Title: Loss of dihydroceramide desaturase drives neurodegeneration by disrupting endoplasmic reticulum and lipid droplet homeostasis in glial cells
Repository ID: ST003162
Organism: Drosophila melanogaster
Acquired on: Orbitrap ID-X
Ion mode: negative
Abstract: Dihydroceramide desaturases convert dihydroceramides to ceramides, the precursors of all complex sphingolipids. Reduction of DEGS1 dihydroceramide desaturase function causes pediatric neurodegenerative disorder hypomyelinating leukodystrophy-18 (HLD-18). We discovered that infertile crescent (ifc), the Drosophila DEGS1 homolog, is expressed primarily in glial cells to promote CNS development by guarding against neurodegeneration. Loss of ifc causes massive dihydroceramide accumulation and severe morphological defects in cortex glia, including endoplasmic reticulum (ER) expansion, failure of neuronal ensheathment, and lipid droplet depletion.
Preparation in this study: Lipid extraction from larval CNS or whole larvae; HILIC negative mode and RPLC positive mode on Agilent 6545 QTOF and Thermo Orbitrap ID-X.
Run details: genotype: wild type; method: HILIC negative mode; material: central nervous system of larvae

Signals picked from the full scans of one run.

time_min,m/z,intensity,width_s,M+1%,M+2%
11.67,372.903,1.6e4,50,-,-
11.67,216.925,8.3e3,89,-,-
11.67,234.936,6.3e3,90,-,-
11.67,570.849,4.9e3,48,-,-
11.67,283.259,2.9e3,25,-,-
11.67,82.029,2.8e3,27,-,-
11.67,143.035,2.5e3,46,-,-
11.67,215.937,2.4e3,52,-,-
11.67,105.046,2.4e3,13,-,-
11.67,122.036,2.3e3,21,-,-
11.67,236.919,2.2e3,74,-,-
11.67,146.025,2.0e3,56,-,-
11.67,96.045,1.8e3,40,-,-
11.70,90.010,1.5e4,10,-,-
11.70,138.031,4.8e3,31,-,-
11.70,106.041,4.3e3,45,-,-
11.70,164.072,3.4e3,21,-,-
11.70,141.030,3.3e3,21,-,-
11.70,414.859,2.0e3,48,-,-
11.73,114.936,6.3e3,21,-,-
11.73,137.035,3.9e3,12,-,-
11.73,108.045,2.0e3,27,-,-
11.73,158.082,1.9e3,31,-,-
11.73,157.087,1.8e3,17,-,-
11.76,83.025,2.5e4,54,-,-
11.76,113.036,1.9e4,49,-,-
11.76,394.885,7.2e3,46,-,-
11.76,87.045,3.2e3,37,-,-
11.76,144.056,2.7e3,30,-,-
11.76,158.036,2.7e3,8,-,-
11.76,158.950,2.3e3,13,-,-
11.76,115.051,2.2e3,27,-,-
11.76,156.057,1.9e3,39,-,-
11.76,147.030,1.8e3,12,-,-
11.80,91.030,1.9e4,60,-,-
11.80,90.010,1.8e4,13,-,-
11.80,178.051,1.6e4,32,-,-
11.80,99.019,7.7e3,6,-,-
11.80,97.040,6.3e3,17,-,-
11.80,102.020,4.7e3,50,-,-
11.80,76.970,3.8e3,22,-,-
11.80,129.055,3.7e3,12,-,-
11.80,94.993,3.7e3,12,-,-
11.80,110.025,3.6e3,26,-,-
11.80,176.961,3.5e3,12,-,-
11.80,592.832,2.7e3,23,-,-
11.80,155.046,2.6e3,17,-,-
11.80,194.869,2.4e3,19,-,-
11.80,171.031,1.9e3,17,-,-
11.80,276.911,1.9e3,19,-,-
11.83,100.984,1.1e4,10,-,-
11.83,416.867,5.8e3,12,-,-
11.83,111.020,5.4e3,24,-,-
11.83,460.831,4.1e3,8,-,-
11.83,136.051,4.0e3,10,-,-
11.83,117.019,3.6e3,17,-,-
11.83,125.035,3.5e3,47,-,-
11.83,438.849,3.4e3,8,-,-
11.83,98.967,3.4e3,58,-,-
11.83,93.008,3.1e3,8,-,-
11.83,143.071,1.9e3,35,-,-
11.86,133.041,4.0e3,19,-,-
11.86,94.030,2.8e3,50,-,-
11.86,129.019,2.6e3,9,-,-
11.86,107.050,2.4e3,17,-,-
11.86,150.989,2.3e3,13,-,-
11.86,132.057,2.2e3,31,-,-
11.86,115.040,2.2e3,11,-,-
11.89,126.903,7.4e3,25,-,-
11.89,94.013,4.3e3,18,-,-
11.89,536.814,4.2e3,18,-,-
11.89,162.031,3.2e3,62,-,-
11.92,84.990,6.5e3,8,-,-
11.92,167.959,5.8e3,16,-,-
11.96,218.921,1.5e4,22,-,-
11.96,196.936,1.3e4,22,-,-
11.96,190.954,9.1e3,6,-,-
11.96,718.762,5.9e3,6,-,-
11.96,393.863,4.3e3,13,-,-
11.96,470.842,3.9e3,20,-,-
11.96,258.908,2.4e3,8,-,-
11.96,150.056,2.2e3,39,-,-
11.99,166.953,2.2e4,7,-,-
11.99,122.965,1.4e4,9,-,-
11.99,400.857,7.8e3,11,-,-
11.99,163.994,7.7e3,7,-,-
11.99,294.894,5.1e3,14,-,-
11.99,123.970,4.7e3,9,-,-
11.99,665.781,4.5e3,13,-,-
11.99,295.405,4.4e3,11,-,-
11.99,180.958,3.5e3,20,-,-
11.99,135.945,3.4e3,22,-,-
11.99,453.849,2.8e3,13,-,-
11.99,654.786,2.2e3,13,-,-
12.02,140.978,2.1e4,7,-,-
12.02,228.926,1.9e4,7,-,-
12.02,162.956,1.3e4,9,-,-
12.02,268.917,7.0e3,11,-,-
12.02,559.815,5.6e3,11,-,-
12.02,310.935,5.3e3,12,-,-
